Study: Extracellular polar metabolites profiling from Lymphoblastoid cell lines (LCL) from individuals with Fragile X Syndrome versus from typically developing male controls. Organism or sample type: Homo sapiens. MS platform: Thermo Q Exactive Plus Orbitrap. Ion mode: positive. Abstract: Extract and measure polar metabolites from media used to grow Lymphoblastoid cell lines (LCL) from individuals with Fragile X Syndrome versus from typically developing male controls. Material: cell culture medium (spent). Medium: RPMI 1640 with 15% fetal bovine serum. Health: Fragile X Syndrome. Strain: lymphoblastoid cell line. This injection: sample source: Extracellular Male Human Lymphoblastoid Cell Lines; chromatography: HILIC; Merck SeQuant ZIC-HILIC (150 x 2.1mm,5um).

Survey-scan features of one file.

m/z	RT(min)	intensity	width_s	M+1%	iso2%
123.092	14.19	2.4e4	22	-	-
244.934	14.19	2.2e4	15	-	-
130.032	14.22	4.0e4	92	-	-
121.101	14.22	2.5e4	22	-	-
374.903	14.22	2.0e4	16	-	-
127.050	14.24	3.1e4	22	-	-
322.258	14.24	3.0e4	34	-	-
96.056	14.24	2.8e4	53	-	-
74.117	14.24	2.2e4	13	-	-
204.223	14.26	2.3e4	12	-	-
343.295	14.26	2.2e4	9	-	-
142.097	14.26	2.2e4	9	-	-
206.190	14.29	2.9e4	77	-	-
168.044	14.29	2.8e4	13	-	-
258.938	14.29	2.5e4	20	-	-
185.165	14.31	2.8e4	45	-	-
296.926	14.31	2.3e4	9	-	-
124.004	14.31	2.3e4	16	-	-
110.097	14.31	2.3e4	13	-	-
202.918	14.36	2.5e4	12	-	-
108.057	14.39	2.9e4	26	-	-
121.040	14.39	2.2e4	19	-	-
130.164	14.41	5.0e4	119	-	-
244.097	14.41	4.2e4	41	-	-
250.051	14.41	3.9e4	29	-	-
215.157	14.41	3.4e4	20	-	-
206.139	14.41	3.0e4	26	-	-
186.149	14.41	2.9e4	41	-	-
143.048	14.41	2.7e4	18	-	-
221.074	14.41	2.4e4	15	-	-
200.012	14.41	2.4e4	7	-	-
181.031	14.44	7.1e4	173	-	-
152.082	14.44	4.8e4	53	-	-
131.081	14.44	3.1e4	34	-	-
199.996	14.44	3.0e4	37	-	-
242.879	14.44	2.8e4	31	-	-
97.065	14.46	3.0e4	97	-	-
203.183	14.46	2.6e4	18	-	-
194.154	14.46	2.2e4	25	-	-
137.107	14.46	2.1e4	13	-	-
123.055	14.48	3.4e5	22	-	-
120.102	14.48	2.8e4	53	-	-
108.081	14.48	2.3e4	15	-	-
165.070	14.51	3.0e4	19	-	-
373.321	14.51	2.8e4	18	-	-
172.112	14.51	2.7e4	22	-	-
127.075	14.51	2.3e4	25	-	-
108.057	14.51	2.3e4	7	-	-
74.102	14.51	2.2e4	12	-	-
154.912	14.53	3.4e4	107	-	-
84.064	14.53	3.2e4	13	-	-
150.063	14.53	2.6e4	16	-	-
168.025	14.53	2.3e4	69	-	-
186.185	14.56	2.4e4	26	-	-
133.134	14.56	2.1e4	10	-	-
360.180	14.58	2.1e4	18	-	-
150.055	14.61	2.9e4	16	-	-
206.066	14.61	2.4e4	10	-	-
171.157	14.61	2.1e4	7	-	-
127.123	14.63	3.9e4	72	-	-
162.112	14.63	2.1e4	20	-	-
279.101	14.65	2.9e4	38	-	-
212.085	14.65	2.5e4	18	-	-
154.097	14.68	3.0e4	48	-	-
221.023	14.68	2.4e4	12	-	-
157.108	14.70	5.9e4	56	-	-
164.128	14.70	2.8e4	56	-	-
686.200	14.73	4.4e4	64	-	-
84.012	14.73	2.4e4	18	-	-
163.033	14.73	2.0e4	13	-	-
206.154	14.73	1.8e4	13	-	-
237.954	14.75	4.1e4	145	-	-
250.050	14.75	3.4e4	18	-	-
237.163	14.75	2.9e4	23	-	-
262.907	14.75	2.6e4	15	-	-
519.370	14.78	3.1e4	12	-	-
188.941	14.78	2.9e4	20	-	-
190.050	14.78	2.6e4	45	-	-
149.096	14.78	2.5e4	48	-	-
226.904	14.80	3.2e4	38	-	-
251.185	14.80	3.0e4	73	-	-
74.091	14.80	2.8e4	48	-	-
251.200	14.80	2.1e4	16	-	-
140.971	14.83	3.2e4	38	-	-
232.169	14.83	2.7e4	16	-	-
124.004	14.83	2.6e4	12	-	-
121.101	14.83	2.5e4	13	-	-
193.122	14.83	2.4e4	13	-	-
132.166	14.83	2.4e4	45	-	-
188.005	14.83	2.0e4	12	-	-
139.075	14.85	3.2e4	73	-	-
107.086	14.85	3.2e4	10	-	-
224.881	14.85	2.9e4	47	-	-
175.131	14.85	2.6e4	16	-	-
114.104	14.85	2.5e4	28	-	-
83.015	14.85	2.1e4	13	-	-
168.065	14.87	4.0e4	92	-	-
154.109	14.87	3.3e4	15	-	-
296.926	14.87	3.3e4	18	-	-
137.082	14.87	3.1e4	80	-	-
